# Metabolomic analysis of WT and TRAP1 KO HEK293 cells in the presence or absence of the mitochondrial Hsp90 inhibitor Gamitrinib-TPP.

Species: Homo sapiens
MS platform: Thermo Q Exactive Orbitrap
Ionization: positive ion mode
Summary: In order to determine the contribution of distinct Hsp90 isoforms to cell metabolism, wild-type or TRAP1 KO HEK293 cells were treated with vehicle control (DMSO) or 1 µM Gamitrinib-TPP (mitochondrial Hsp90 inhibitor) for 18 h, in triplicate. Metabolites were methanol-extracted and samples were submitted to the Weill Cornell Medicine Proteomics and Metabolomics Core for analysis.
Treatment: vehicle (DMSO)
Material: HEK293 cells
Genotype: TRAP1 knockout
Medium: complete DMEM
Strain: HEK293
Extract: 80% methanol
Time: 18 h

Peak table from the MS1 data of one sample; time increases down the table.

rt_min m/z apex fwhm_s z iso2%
12.45 180.102 2.4e4 403 - -
12.45 452.199 2.2e4 9 - -
12.45 217.129 1.9e4 7 - -
12.47 275.051 6.7e4 13 - -
12.47 184.048 4.5e4 14 - -
12.47 850.107 3.7e4 10 - -
12.47 405.068 3.4e4 7 - -
12.47 455.075 3.3e4 11 - -
12.47 170.118 3.3e4 426 - -
12.47 158.118 3.1e4 54 - -
12.47 178.123 3.0e4 108 - -
12.47 167.045 2.8e4 13 - -
12.47 536.165 2.6e4 270 - -
12.47 172.097 2.6e4 89 - -
12.47 174.113 2.4e4 433 - -
12.47 332.043 2.2e4 11 - -
12.49 340.028 1.9e5 21 - -
12.49 639.072 1.2e5 11 1 -
12.49 235.028 7.6e4 20 - -
12.49 263.049 5.7e4 15 - -
12.49 228.196 4.7e4 95 - -
12.49 116.107 4.5e4 443 - -
12.49 223.086 4.3e4 9 - -
12.49 142.086 3.4e4 435 - -
12.49 217.018 3.3e4 16 - -
12.49 520.201 2.9e4 7 - -
12.49 204.123 2.8e4 47 - -
12.49 228.232 2.3e4 407 - -
12.49 98.071 1.8e4 157 - -
12.51 615.154 1.4e5 14 1 -
12.51 249.054 1.3e5 14 - -
12.51 324.059 5.6e4 16 - -
12.51 394.193 5.0e4 15 - -
12.51 661.054 4.9e4 12 - -
12.51 241.227 3.9e4 439 - -
12.51 466.214 3.0e4 5 - -
12.51 145.097 2.9e4 186 - -
12.51 160.097 2.9e4 438 - -
12.51 259.190 2.8e4 422 - -
12.51 416.117 2.8e4 7 - -
